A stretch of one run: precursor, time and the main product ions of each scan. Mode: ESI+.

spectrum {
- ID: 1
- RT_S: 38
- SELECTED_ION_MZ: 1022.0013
m/e	rel. int. [%]
101.0016	53
713.6418	66
719.7799	28
723.6992	33
814.1245	32
869.5532	52
943.7766	30
943.9906	100
944.9854	43
945.0290	31
}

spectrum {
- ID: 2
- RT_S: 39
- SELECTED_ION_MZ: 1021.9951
m/e	rel. int. [%]
540.2532	19
556.6266	16
744.6264	13
800.6808	16
811.6378	15
822.6180	11
866.6608	17
943.9900	100
944.9836	17
945.0962	12
}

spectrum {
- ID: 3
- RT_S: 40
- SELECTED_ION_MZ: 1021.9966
m/e	rel. int. [%]
101.0054	39
538.1641	30
591.7032	26
659.8670	47
739.0536	41
746.7458	36
944.0043	100
944.9797	27
945.0287	37
945.2734	27
}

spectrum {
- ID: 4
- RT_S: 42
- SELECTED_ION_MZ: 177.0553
m/e	rel. int. [%]
101.0064	100
107.0006	85
109.9900	70
121.0681	83
134.9569	98
135.9390	68
138.9513	98
158.9656	83
168.9597	96
}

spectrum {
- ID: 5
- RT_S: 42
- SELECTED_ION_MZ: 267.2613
m/e	rel. int. [%]
135.1096	52
136.0676	100
150.9440	66
152.8254	35
153.0173	40
156.9669	34
196.9585	40
206.8760	46
208.0800	43
245.0749	44
}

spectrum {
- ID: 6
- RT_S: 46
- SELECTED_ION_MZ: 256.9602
m/e	rel. int. [%]
101.9437	36
133.9599	40
134.9199	38
134.9581	100
136.9270	52
138.9795	47
141.9492	55
185.9142	46
198.9129	39
234.9526	49
}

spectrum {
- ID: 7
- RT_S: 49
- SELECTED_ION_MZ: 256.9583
m/e	rel. int. [%]
102.1066	52
120.9367	35
132.9598	31
134.9526	100
150.9441	51
162.9780	43
182.0647	32
184.0519	62
198.9326	69
212.0753	46
}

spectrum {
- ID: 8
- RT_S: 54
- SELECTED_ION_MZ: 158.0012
m/e	rel. int. [%]
97.9960	78
107.0037	92
109.0757	100
115.9423	82
117.0185	26
125.0111	90
143.0852	70
}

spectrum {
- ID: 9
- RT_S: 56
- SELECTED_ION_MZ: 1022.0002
m/e	rel. int. [%]
133.9922	46
134.9963	41
203.0607	27
290.1717	35
407.0575	25
573.8741	25
789.6534	29
943.9976	100
944.9379	26
945.0063	31
}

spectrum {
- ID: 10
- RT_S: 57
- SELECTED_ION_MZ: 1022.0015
m/e	rel. int. [%]
101.0134	42
277.1729	28
522.9404	33
620.8449	32
691.6474	31
827.4202	30
922.0315	33
943.9919	100
944.9733	37
945.0130	33
}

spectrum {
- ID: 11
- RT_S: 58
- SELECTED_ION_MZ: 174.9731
m/e	rel. int. [%]
120.9487	100
121.0659	96
136.9526	78
156.9569	74
}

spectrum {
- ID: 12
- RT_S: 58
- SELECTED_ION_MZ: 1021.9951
m/e	rel. int. [%]
519.5143	42
614.1386	30
655.8347	40
732.0478	25
737.8264	34
803.6630	31
943.9749	100
944.0272	49
944.9847	66
946.0119	31
}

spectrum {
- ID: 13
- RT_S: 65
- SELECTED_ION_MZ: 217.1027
m/e	rel. int. [%]
98.9913	43
102.9308	41
116.0086	100
134.9384	35
134.9638	31
157.0067	27
158.0384	35
168.9234	20
}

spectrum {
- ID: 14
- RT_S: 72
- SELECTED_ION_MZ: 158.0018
m/e	rel. int. [%]
107.0006	28
116.9150	32
124.9730	39
136.9457	30
142.9839	100
}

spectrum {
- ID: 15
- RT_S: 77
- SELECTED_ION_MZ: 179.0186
m/e	rel. int. [%]
100.0735	54
101.0014	100
147.0256	49
}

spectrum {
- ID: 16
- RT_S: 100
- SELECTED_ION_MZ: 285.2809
m/e	rel. int. [%]
113.0628	89
121.1030	100
207.1020	57
261.2162	9
266.8400	59
}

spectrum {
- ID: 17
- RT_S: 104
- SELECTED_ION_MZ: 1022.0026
m/e	rel. int. [%]
101.9517	25
231.0547	26
490.0319	26
597.7315	26
689.0228	25
695.6362	26
789.9828	34
926.6844	31
943.9905	100
945.0433	29
}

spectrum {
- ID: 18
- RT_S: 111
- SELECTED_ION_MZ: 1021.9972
m/e	rel. int. [%]
171.0017	49
601.9282	29
804.2776	35
806.7009	33
855.5874	29
871.6598	38
943.9822	100
944.0867	33
944.9706	28
1003.0120	32
}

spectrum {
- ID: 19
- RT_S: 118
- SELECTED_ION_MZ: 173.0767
m/e	rel. int. [%]
150.9392	35
156.9619	100
}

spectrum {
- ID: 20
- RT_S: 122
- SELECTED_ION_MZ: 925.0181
m/e	rel. int. [%]
342.9408	6
349.9943	5
453.9510	6
565.9681	6
677.9810	6
678.9918	6
789.9886	11
791.0281	7
922.0103	100
923.0226	36
}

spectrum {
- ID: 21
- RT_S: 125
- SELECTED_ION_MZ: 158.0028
m/e	rel. int. [%]
106.9635	100
133.9806	33
134.1765	9
134.9430	7
148.9528	43
152.9483	26
}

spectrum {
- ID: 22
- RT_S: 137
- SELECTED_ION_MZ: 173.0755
m/e	rel. int. [%]
130.0701	56
136.9992	43
156.9661	100
}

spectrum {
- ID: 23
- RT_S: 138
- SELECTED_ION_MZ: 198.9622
m/e	rel. int. [%]
120.9476	46
128.9444	32
138.9498	81
139.9525	38
140.9597	25
156.9593	46
170.0972	47
174.9705	100
}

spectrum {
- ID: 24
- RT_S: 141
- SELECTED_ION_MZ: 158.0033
m/e	rel. int. [%]
106.9925	39
115.9679	100
116.9323	43
133.9807	39
134.8576	8
134.9154	9
134.9454	47
}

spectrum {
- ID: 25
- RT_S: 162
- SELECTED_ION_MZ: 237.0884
m/e	rel. int. [%]
98.8666	29
105.0350	100
106.0352	30
122.0533	21
135.9762	22
157.8934	30
167.9187	36
170.1752	19
208.0656	26
212.9254	16
}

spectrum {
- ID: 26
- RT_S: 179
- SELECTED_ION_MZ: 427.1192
m/e	rel. int. [%]
105.0333	48
113.0183	63
147.0472	53
161.0070	43
189.0398	56
227.1175	48
265.0724	56
307.9954	45
336.8936	51
427.1254	100
}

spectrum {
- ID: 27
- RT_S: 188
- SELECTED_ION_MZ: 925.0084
m/e	rel. int. [%]
247.9345	7
339.9514	7
543.9583	10
565.9641	9
568.9924	8
677.9801	10
789.9935	21
790.9955	14
922.0077	100
923.0043	41
}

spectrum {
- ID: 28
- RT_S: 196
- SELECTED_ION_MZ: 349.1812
m/e	rel. int. [%]
112.0873	31
171.1034	24
174.0343	43
191.0127	29
196.0964	24
208.2639	14
212.9284	24
229.0837	30
270.8346	35
349.1862	100
}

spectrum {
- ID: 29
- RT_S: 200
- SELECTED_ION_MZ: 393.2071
m/e	rel. int. [%]
154.0184	19
189.0452	22
210.8566	20
213.0529	21
222.0348	25
287.9684	20
288.8370	24
306.8681	24
363.7886	21
393.2102	100
}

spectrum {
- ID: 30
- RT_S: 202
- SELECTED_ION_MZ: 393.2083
m/e	rel. int. [%]
136.1153	5
149.0256	41
172.0469	21
205.1247	45
227.0695	31
255.0860	26
263.1276	30
354.8889	37
393.2069	100
}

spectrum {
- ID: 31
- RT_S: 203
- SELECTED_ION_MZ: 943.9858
m/e	rel. int. [%]
287.0573	40
288.8236	35
342.9886	39
392.8322	38
449.1929	43
488.9265	37
498.7895	38
501.5269	39
653.2017	38
943.9816	100
}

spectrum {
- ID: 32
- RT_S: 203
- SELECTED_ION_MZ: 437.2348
m/e	rel. int. [%]
135.9899	11
197.0672	12
237.0683	13
245.0529	11
246.0790	12
291.1214	12
310.7399	12
312.8450	12
435.2146	11
437.2402	100
}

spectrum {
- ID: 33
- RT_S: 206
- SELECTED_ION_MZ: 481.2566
m/e	rel. int. [%]
115.0523	38
286.0736	28
300.9043	35
386.9218	41
402.0892	26
433.6801	58
434.7457	32
461.1970	38
479.2274	29
481.2613	100
}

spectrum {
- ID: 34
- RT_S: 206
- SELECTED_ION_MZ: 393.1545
m/e	rel. int. [%]
112.9126	46
149.0231	100
186.9822	43
227.0456	39
265.0419	33
265.1488	30
266.1122	46
279.0414	32
292.9105	37
298.9637	36
}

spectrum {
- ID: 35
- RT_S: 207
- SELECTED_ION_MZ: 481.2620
m/e	rel. int. [%]
162.9448	100
164.0773	73
290.9992	82
295.8163	84
301.1218	47
302.8892	98
314.8265	84
338.0124	87
358.9120	62
409.0431	93
}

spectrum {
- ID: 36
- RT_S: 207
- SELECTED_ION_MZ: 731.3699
m/e	rel. int. [%]
135.0030	19
300.7558	22
353.0279	23
372.1765	19
377.0186	23
377.1890	100
378.1828	57
379.2013	21
421.0202	23
440.9173	25
}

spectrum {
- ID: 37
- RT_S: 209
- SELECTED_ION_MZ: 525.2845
m/e	rel. int. [%]
179.0691	36
245.1028	40
261.0746	37
264.1451	40
325.1617	34
355.1951	36
377.1721	44
388.9340	40
417.0154	53
525.2913	100
}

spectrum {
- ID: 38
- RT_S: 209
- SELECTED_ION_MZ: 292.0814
m/e	rel. int. [%]
115.9635	11
120.0845	28
131.0500	22
160.8606	7
189.0567	100
189.1192	6
194.9940	12
202.9527	22
228.9268	28
}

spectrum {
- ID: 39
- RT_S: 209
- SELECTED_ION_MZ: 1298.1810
m/e	rel. int. [%]
101.0094	13
133.9852	10
375.1582	11
377.1834	100
378.1888	27
461.7570	10
742.5422	13
808.7654	14
829.7972	12
995.1234	13
}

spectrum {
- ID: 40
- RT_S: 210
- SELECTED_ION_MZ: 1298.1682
m/e	rel. int. [%]
243.1064	24
276.7587	24
345.1552	18
370.9413	20
377.1861	100
378.1783	26
380.1942	22
791.4714	29
850.5709	25
1044.0345	19
}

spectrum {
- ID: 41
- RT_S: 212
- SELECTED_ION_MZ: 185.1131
m/e	rel. int. [%]
100.9274	57
101.9497	100
113.9682	48
116.9773	41
128.0172	48
163.9600	57
}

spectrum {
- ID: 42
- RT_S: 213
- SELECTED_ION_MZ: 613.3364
m/e	rel. int. [%]
100.0873	79
166.0796	92
197.0281	90
247.0259	81
251.8604	100
252.9798	71
380.9590	77
405.0198	79
512.4794	69
521.8074	87
}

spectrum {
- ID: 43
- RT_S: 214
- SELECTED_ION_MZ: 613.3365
m/e	rel. int. [%]
140.9243	42
312.9896	37
350.9745	33
356.9045	31
359.1990	36
404.9359	32
427.2302	46
470.8513	37
554.8580	40
613.3388	100
}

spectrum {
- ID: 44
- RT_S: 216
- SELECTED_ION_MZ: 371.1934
m/e	rel. int. [%]
121.0636	39
130.0647	100
154.0645	48
156.0480	37
180.0830	59
181.0865	48
192.0812	75
206.9474	35
221.0854	49
251.1481	37
}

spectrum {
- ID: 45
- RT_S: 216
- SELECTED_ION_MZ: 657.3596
m/e	rel. int. [%]
177.0348	46
295.1869	54
327.8878	73
397.1239	62
412.9287	46
416.7961	98
460.9577	54
464.7900	65
490.7943	44
657.3629	100
}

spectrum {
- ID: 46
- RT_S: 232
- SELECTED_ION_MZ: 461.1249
m/e	rel. int. [%]
101.0714	31
133.0858	33
160.9944	39
161.0626	32
170.9938	36
242.9698	30
265.1069	30
314.0664	100
316.0814	35
345.9733	34
}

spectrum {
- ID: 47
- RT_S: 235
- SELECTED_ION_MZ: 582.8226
m/e	rel. int. [%]
124.0824	93
159.0985	92
189.0508	67
220.0528	60
298.1075	62
374.8462	100
391.1616	97
396.8940	42
425.1633	55
453.1077	62
}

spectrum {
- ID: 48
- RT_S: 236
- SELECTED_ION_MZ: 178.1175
m/e	rel. int. [%]
96.9425	100
101.9517	66
114.5766	71
151.9628	68
}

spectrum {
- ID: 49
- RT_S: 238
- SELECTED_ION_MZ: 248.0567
m/e	rel. int. [%]
105.0699	77
140.0183	90
145.0700	79
155.0823	100
157.0789	83
189.0550	77
193.0920	79
195.9037	83
205.0106	79
212.9309	81
}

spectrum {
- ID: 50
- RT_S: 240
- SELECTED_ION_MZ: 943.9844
m/e	rel. int. [%]
107.9808	54
314.0538	36
475.3665	53
482.7895	34
483.1210	100
484.1089	37
559.8386	35
726.1203	38
737.4480	46
781.5866	40
}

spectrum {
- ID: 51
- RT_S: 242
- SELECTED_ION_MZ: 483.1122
m/e	rel. int. [%]
120.9848	84
217.0516	79
220.0287	77
251.0556	79
281.2466	89
301.1115	74
345.0264	84
417.1333	89
420.2039	100
434.1151	82
}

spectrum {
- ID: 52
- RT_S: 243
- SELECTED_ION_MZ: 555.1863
m/e	rel. int. [%]
135.0053	28
189.0479	30
200.9896	31
237.7581	34
265.0995	100
275.0854	28
293.0866	87
297.9148	31
309.8492	32
341.1737	32
}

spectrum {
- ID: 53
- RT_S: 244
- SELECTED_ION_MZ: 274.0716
m/e	rel. int. [%]
131.0182	58
135.0399	38
137.0526	51
149.1300	45
152.1296	34
161.0601	46
189.0600	100
189.1327	52
211.0501	51
248.9343	46
}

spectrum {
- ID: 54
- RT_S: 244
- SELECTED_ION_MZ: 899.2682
m/e	rel. int. [%]
314.0634	61
315.0627	7
443.1555	6
460.1434	5
461.1313	100
462.1373	33
463.1400	11
493.0406	5
688.4780	7
767.9575	6
}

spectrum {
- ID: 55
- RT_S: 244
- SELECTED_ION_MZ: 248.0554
m/e	rel. int. [%]
103.0562	44
136.0827	38
160.0486	43
161.0725	100
183.0485	47
189.0558	41
205.0190	44
212.0053	35
217.9377	35
232.0053	35
}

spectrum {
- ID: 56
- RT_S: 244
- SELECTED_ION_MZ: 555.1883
m/e	rel. int. [%]
146.0199	16
199.1063	10
227.2433	11
263.1075	10
265.0966	100
293.0942	38
294.2093	11
447.0774	11
469.0901	12
505.0671	11
}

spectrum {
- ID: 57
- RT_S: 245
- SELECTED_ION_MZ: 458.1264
m/e	rel. int. [%]
189.0548	40
190.0589	7
217.0503	14
239.0333	7
257.0415	7
272.0119	7
304.0560	5
314.0653	100
315.0652	17
416.0854	10
}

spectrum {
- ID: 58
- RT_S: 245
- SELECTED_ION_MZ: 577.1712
m/e	rel. int. [%]
144.0863	33
185.0411	35
228.0781	28
236.0548	34
345.1591	39
372.1369	44
434.1021	34
489.5511	30
513.1707	100
514.1722	31
}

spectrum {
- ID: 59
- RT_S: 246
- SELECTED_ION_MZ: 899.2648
m/e	rel. int. [%]
168.9854	11
310.1964	11
314.0664	43
315.0607	13
461.1315	100
462.1296	32
479.1446	11
547.8990	11
604.8469	11
711.1014	11
}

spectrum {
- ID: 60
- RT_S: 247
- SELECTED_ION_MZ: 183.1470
m/e	rel. int. [%]
101.9518	100
136.0621	42
136.1131	31
156.9694	25
170.0895	34
171.0383	33
}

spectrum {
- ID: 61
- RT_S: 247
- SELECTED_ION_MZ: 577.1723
m/e	rel. int. [%]
184.0262	63
283.1426	55
315.0907	51
416.1274	74
416.1396	64
417.1200	55
469.1859	83
513.1728	100
514.1776	85
574.8471	51
}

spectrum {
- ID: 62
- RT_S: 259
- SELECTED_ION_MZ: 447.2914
m/e	rel. int. [%]
112.9590	21
120.0910	25
130.0837	19
238.1819	18
256.8756	17
325.0611	22
363.1285	19
365.1033	19
406.1099	19
447.2964	100
}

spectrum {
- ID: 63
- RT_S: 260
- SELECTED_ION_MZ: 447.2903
m/e	rel. int. [%]
133.1019	20
210.0770	23
233.0769	22
241.0409	28
263.0496	22
277.9186	31
361.9196	23
409.4094	21
444.1284	29
447.2945	100
}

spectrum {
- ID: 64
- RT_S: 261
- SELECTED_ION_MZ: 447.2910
m/e	rel. int. [%]
163.8812	21
175.0465	19
272.9971	18
284.9605	18
288.0497	16
293.9880	16
324.9789	17
336.9084	15
375.1893	19
447.2908	100
}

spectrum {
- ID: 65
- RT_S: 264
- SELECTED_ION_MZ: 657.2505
m/e	rel. int. [%]
97.0071	43
126.8690	44
166.0904	38
183.9868	46
189.0753	47
217.0511	100
219.1500	41
237.1198	40
341.2362	39
377.8264	46
}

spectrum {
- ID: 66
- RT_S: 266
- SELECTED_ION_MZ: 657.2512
m/e	rel. int. [%]
120.0814	89
120.1040	40
153.0048	43
162.0845	40
166.0897	39
189.0599	100
218.0583	44
219.1079	63
220.1086	49
274.0721	69
}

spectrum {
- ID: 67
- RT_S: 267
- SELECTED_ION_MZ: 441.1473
m/e	rel. int. [%]
103.0639	50
104.0604	43
121.0810	40
147.0544	35
167.8823	43
189.0451	34
265.0974	100
280.9261	46
313.0947	35
323.2441	36
}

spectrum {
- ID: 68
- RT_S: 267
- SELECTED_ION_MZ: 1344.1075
m/e	rel. int. [%]
167.0813	24
204.0939	25
205.9092	30
355.0424	20
423.1342	100
424.1404	57
441.1462	33
442.1591	49
785.7419	25
1236.6550	21
}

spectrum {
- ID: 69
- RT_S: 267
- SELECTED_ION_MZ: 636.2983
m/e	rel. int. [%]
106.9819	31
146.1531	28
236.1596	100
237.1691	29
238.1664	31
261.1162	28
352.9604	30
423.1354	27
441.1427	27
470.2549	27
}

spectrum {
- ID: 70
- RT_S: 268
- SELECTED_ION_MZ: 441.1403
m/e	rel. int. [%]
103.0599	27
145.0627	25
146.0251	44
155.0079	25
177.0532	21
217.0431	27
219.0499	24
222.0885	25
265.0950	100
345.9547	26
}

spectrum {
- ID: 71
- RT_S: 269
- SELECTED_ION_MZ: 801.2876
m/e	rel. int. [%]
106.0632	9
107.0614	14
135.0923	19
163.0840	14
164.0948	21
265.0881	12
383.1387	10
401.1527	100
402.1566	27
403.1515	10
}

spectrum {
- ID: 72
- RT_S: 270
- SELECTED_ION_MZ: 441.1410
m/e	rel. int. [%]
146.0242	41
166.0872	22
204.0827	19
247.0879	20
265.0994	100
266.0972	36
293.0841	24
294.0833	21
356.0296	20
366.0851	25
}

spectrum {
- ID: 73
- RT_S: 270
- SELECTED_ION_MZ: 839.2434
m/e	rel. int. [%]
130.0610	23
133.9897	19
135.0978	25
155.9215	19
164.0951	20
401.1509	100
410.3725	20
439.1225	34
659.8617	23
678.0893	20
}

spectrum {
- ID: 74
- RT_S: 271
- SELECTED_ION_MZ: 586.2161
m/e	rel. int. [%]
120.0822	54
121.0831	19
166.0899	20
189.0559	100
190.0636	20
217.0486	90
218.0544	32
274.0713	25
287.0608	19
420.4406	19
}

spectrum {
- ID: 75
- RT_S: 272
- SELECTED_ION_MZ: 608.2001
m/e	rel. int. [%]
155.0997	24
257.0496	19
265.0980	33
314.0647	100
315.0861	26
415.1258	21
460.1462	19
461.1353	76
461.1971	19
608.2059	39
}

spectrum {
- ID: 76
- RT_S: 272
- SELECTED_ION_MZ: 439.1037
m/e	rel. int. [%]
104.0646	14
146.0237	62
150.0674	14
163.0507	85
163.0871	14
219.0115	16
246.8321	15
265.0964	100
266.0974	18
293.0967	20
}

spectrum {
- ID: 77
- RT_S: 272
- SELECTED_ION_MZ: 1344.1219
m/e	rel. int. [%]
186.0770	20
395.3531	15
410.7840	23
423.1316	100
424.1347	40
441.1394	42
508.1050	16
846.1653	24
925.7153	16
1048.6442	17
}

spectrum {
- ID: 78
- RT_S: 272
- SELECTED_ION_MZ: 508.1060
m/e	rel. int. [%]
107.0871	42
265.0970	38
268.1127	55
326.0164	47
341.0711	40
365.9254	39
371.3746	41
505.3259	100
506.3298	43
506.3625	48
}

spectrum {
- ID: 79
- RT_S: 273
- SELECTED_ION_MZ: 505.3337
m/e	rel. int. [%]
213.9808	68
223.0240	57
255.9261	75
257.1055	71
265.0970	100
274.0834	74
327.0343	66
329.1974	72
337.0143	62
357.0407	80
}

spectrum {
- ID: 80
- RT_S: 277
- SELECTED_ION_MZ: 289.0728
m/e	rel. int. [%]
103.0548	100
120.9848	45
136.0063	47
159.0684	49
173.0352	55
178.1595	47
191.0538	53
201.0076	52
219.0107	46
237.0226	78
}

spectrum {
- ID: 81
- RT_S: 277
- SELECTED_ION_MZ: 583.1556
m/e	rel. int. [%]
149.0598	27
160.0348	100
207.0193	45
214.0420	31
218.0351	27
291.0723	40
354.0913	43
418.1351	27
444.6617	27
583.1593	54
}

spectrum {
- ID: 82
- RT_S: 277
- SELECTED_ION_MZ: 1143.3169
m/e	rel. int. [%]
160.0388	30
464.1305	59
486.0514	31
489.0501	34
561.1817	100
583.1628	92
584.1642	62
605.1525	35
1143.3077	50
1143.3312	50
}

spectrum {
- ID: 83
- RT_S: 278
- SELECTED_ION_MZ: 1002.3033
m/e	rel. int. [%]
207.0162	15
333.0869	15
464.1287	53
466.1600	16
533.2004	20
561.1826	100
561.2758	18
562.1776	40
569.1635	17
583.1600	16
}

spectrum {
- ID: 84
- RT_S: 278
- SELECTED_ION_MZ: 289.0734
m/e	rel. int. [%]
128.0465	54
157.0130	51
172.0600	53
174.0184	57
179.0176	52
200.9989	100
202.0550	51
219.0094	81
239.0706	56
286.0299	49
}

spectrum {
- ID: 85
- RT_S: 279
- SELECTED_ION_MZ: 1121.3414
m/e	rel. int. [%]
291.0756	14
292.0664	8
301.0529	9
397.1598	8
464.1171	18
561.1799	43
562.1852	24
583.1610	100
584.1606	32
585.1651	13
}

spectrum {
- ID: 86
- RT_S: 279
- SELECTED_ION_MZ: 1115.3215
m/e	rel. int. [%]
348.0625	39
366.0774	21
367.0685	28
561.1699	45
577.1465	100
578.1409	25
583.1623	39
584.1428	29
595.1581	45
846.2200	25
}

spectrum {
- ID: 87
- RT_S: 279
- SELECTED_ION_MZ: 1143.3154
m/e	rel. int. [%]
460.0598	41
464.1439	31
486.0502	33
487.0774	33
488.0624	42
561.1797	100
562.1880	30
583.1679	89
605.1387	59
606.1524	36
}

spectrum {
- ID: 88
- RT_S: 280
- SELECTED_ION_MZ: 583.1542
m/e	rel. int. [%]
102.0702	45
160.0346	100
185.0275	35
315.0910	35
319.0745	34
331.2185	38
360.0739	34
438.4670	42
447.1236	35
561.1568	34
}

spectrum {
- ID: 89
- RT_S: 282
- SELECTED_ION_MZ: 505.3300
m/e	rel. int. [%]
189.0517	68
270.8962	44
271.9487	43
277.9185	45
350.8993	40
428.8477	49
474.8495	42
490.2340	43
503.3235	78
505.3348	100
}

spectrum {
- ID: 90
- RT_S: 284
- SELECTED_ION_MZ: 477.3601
m/e	rel. int. [%]
134.9404	14
156.1049	17
172.0727	15
239.1470	15
250.1783	100
251.1755	21
283.9360	17
292.9060	14
301.1316	15
406.7793	17
}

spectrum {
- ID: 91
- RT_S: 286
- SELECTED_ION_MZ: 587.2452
m/e	rel. int. [%]
179.0394	45
240.9230	36
250.1782	56
259.1256	40
314.0757	44
392.4330	47
415.1244	48
462.1259	60
502.1964	100
503.2060	75
}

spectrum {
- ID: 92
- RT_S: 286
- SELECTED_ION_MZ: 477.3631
m/e	rel. int. [%]
99.9518	19
249.1539	15
250.1777	100
298.1239	13
308.0471	22
313.1682	17
325.9006	15
359.2507	18
362.3582	14
374.8683	14
}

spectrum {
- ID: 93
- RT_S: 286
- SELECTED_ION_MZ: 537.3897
m/e	rel. int. [%]
109.0253	42
116.0740	43
130.0925	47
265.1001	85
307.1011	47
309.0749	48
327.8761	45
349.0297	45
411.8445	100
430.0514	44
}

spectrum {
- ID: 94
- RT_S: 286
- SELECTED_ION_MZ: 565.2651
m/e	rel. int. [%]
120.0788	58
189.0568	100
190.0669	35
217.0498	67
250.1822	32
332.1823	33
397.0436	33
462.3420	39
506.3465	33
563.3727	77
}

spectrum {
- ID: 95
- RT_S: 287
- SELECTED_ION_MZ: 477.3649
m/e	rel. int. [%]
123.0401	16
137.1061	23
185.2333	15
243.1557	20
245.0121	22
250.1795	100
251.1864	39
293.1621	16
329.1643	16
460.7647	18
}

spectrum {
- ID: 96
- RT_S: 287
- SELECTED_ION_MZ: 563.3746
m/e	rel. int. [%]
128.9578	10
189.0478	9
250.1762	11
270.9648	11
332.1210	9
337.0941	9
425.2652	12
460.5127	9
465.1412	9
563.3827	100
}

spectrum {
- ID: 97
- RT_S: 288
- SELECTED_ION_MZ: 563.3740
m/e	rel. int. [%]
172.0729	3
187.1263	3
317.2677	4
359.2400	3
380.8345	3
429.7550	3
453.1326	3
479.9854	4
545.3765	4
563.3766	100
}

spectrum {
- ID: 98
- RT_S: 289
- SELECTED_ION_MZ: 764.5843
m/e	rel. int. [%]
209.9731	29
250.1808	100
251.1753	27
345.2036	27
374.8766	31
533.8232	31
537.3899	41
588.0919	34
598.3636	26
627.5469	39
}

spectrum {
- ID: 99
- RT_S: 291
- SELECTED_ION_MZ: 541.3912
m/e	rel. int. [%]
117.0878	47
120.9869	49
150.9683	42
163.0591	46
168.9775	50
265.0999	100
273.0626	50
343.8922	53
358.9308	45
454.9393	48
}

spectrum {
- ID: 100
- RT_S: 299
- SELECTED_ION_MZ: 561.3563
m/e	rel. int. [%]
173.0822	42
189.0466	49
295.1491	55
297.0430	48
316.0884	39
356.1309	47
431.2583	42
436.3861	50
477.1685	41
561.3555	100
}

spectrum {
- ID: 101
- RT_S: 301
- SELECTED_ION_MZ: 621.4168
m/e	rel. int. [%]
227.7568	8
317.1793	6
331.2262	7
363.8191	9
400.8449	7
418.9604	7
447.3136	9
539.9847	8
564.0040	7
621.4167	100
}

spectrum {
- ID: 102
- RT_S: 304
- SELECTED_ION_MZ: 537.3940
m/e	rel. int. [%]
158.9603	31
204.9308	38
272.0407	40
293.1010	41
306.0806	38
307.1470	38
328.8469	57
356.8599	29
416.8810	36
537.3936	100
}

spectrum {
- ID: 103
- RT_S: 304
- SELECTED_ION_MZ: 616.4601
m/e	rel. int. [%]
95.1208	86
107.9662	82
132.0569	100
216.9824	94
336.8496	96
360.3159	76
379.1042	74
413.2844	80
451.5114	98
589.8790	88
}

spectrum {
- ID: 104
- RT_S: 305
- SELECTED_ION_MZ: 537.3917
m/e	rel. int. [%]
114.9860	52
265.0986	53
268.8462	51
277.1725	46
305.1551	46
318.0091	46
357.3262	50
367.2550	45
406.8119	50
537.3901	100
}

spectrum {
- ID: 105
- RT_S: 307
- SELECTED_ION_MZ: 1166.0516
m/e	rel. int. [%]
197.0167	39
226.9493	33
245.0581	85
245.1212	45
512.5148	39
560.9872	46
721.6692	42
737.2360	34
943.9927	100
1079.5581	40
}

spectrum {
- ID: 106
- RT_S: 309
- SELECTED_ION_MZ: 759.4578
m/e	rel. int. [%]
195.0995	11
223.0832	13
245.0550	10
281.8810	10
513.1190	11
535.0333	10
537.3922	100
538.3954	50
539.4075	23
655.6962	13
}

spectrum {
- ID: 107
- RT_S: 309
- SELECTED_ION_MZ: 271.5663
m/e	rel. int. [%]
140.9146	28
149.0255	35
156.9667	30
156.9891	31
158.0307	28
209.0368	28
211.0328	28
246.0663	29
260.0585	100
269.0796	41
}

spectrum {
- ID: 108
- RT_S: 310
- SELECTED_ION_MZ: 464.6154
m/e	rel. int. [%]
245.0577	100
246.0619	13
260.0565	16
263.0695	13
269.0669	5
}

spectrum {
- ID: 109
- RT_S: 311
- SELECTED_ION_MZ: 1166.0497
m/e	rel. int. [%]
158.9704	18
245.0522	32
246.0645	18
290.1577	18
660.1018	20
793.3757	20
943.7681	18
943.9813	100
946.0685	16
996.4102	23
}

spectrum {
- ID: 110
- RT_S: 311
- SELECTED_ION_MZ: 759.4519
m/e	rel. int. [%]
162.1834	14
235.9418	18
452.7980	14
485.8418	14
536.5306	13
537.3941	100
538.4016	51
540.4100	18
590.7592	19
744.6693	16
}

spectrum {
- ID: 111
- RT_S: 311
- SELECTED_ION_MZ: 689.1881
m/e	rel. int. [%]
113.1262	14
151.0735	11
245.0573	100
246.0634	27
258.9083	10
263.0710	9
356.2248	14
398.2350	10
448.8595	9
473.7791	11
}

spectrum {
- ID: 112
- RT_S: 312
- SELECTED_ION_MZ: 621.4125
m/e	rel. int. [%]
194.9411	23
223.8985	29
437.0141	27
475.2704	23
486.8249	25
528.4613	26
551.1365	24
619.3849	47
619.4188	28
621.4189	100
}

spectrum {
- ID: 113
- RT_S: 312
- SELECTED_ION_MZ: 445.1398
m/e	rel. int. [%]
206.1149	32
223.0747	100
224.0862	31
226.9464	24
276.8479	34
276.9340	24
289.9984	26
321.0723	24
341.1149	29
402.1647	29
}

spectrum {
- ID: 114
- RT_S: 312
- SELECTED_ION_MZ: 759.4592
m/e	rel. int. [%]
161.0145	19
379.0693	19
480.8055	17
513.7278	20
537.3919	100
538.4035	26
539.3861	27
547.8799	20
566.8527	17
628.0955	18
}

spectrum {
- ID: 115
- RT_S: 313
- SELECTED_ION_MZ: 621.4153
m/e	rel. int. [%]
174.9748	28
226.2603	32
268.8690	33
331.7913	31
541.1227	34
565.1055	34
619.2433	28
619.4164	45
619.4860	31
621.4135	100
}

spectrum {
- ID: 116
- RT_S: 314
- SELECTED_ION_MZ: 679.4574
m/e	rel. int. [%]
167.0789	16
205.0507	20
395.0405	16
395.7371	21
397.8502	16
452.2311	25
496.9068	19
563.5648	16
670.3380	27
679.4615	100
}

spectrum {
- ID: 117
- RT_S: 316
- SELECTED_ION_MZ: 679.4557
m/e	rel. int. [%]
120.9715	2
155.0698	2
173.0847	2
265.1031	2
329.1174	2
331.2129	2
537.4112	2
603.4107	2
677.6431	2
679.4596	100
}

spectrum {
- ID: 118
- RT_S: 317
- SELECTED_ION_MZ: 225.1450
m/e	rel. int. [%]
103.0558	40
121.0318	52
138.8361	40
165.0729	46
174.9856	36
178.0796	61
191.0012	37
195.9259	43
200.0228	48
223.0780	100
}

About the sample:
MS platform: maXis
Preparation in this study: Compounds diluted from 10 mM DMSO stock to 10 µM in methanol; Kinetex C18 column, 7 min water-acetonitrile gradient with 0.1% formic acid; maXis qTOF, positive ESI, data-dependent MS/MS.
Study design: Spectral library of NIH Natural Product Library compounds, each acquired as a single pure compound at 10 µM in methanol by LC-MS/MS. There is no biological comparison; the runs serve as reference spectra.
Material: natural product library compound MLS000728624
Method: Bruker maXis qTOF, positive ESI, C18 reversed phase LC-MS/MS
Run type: standard
Project: NIH Natural Products Library
Accession: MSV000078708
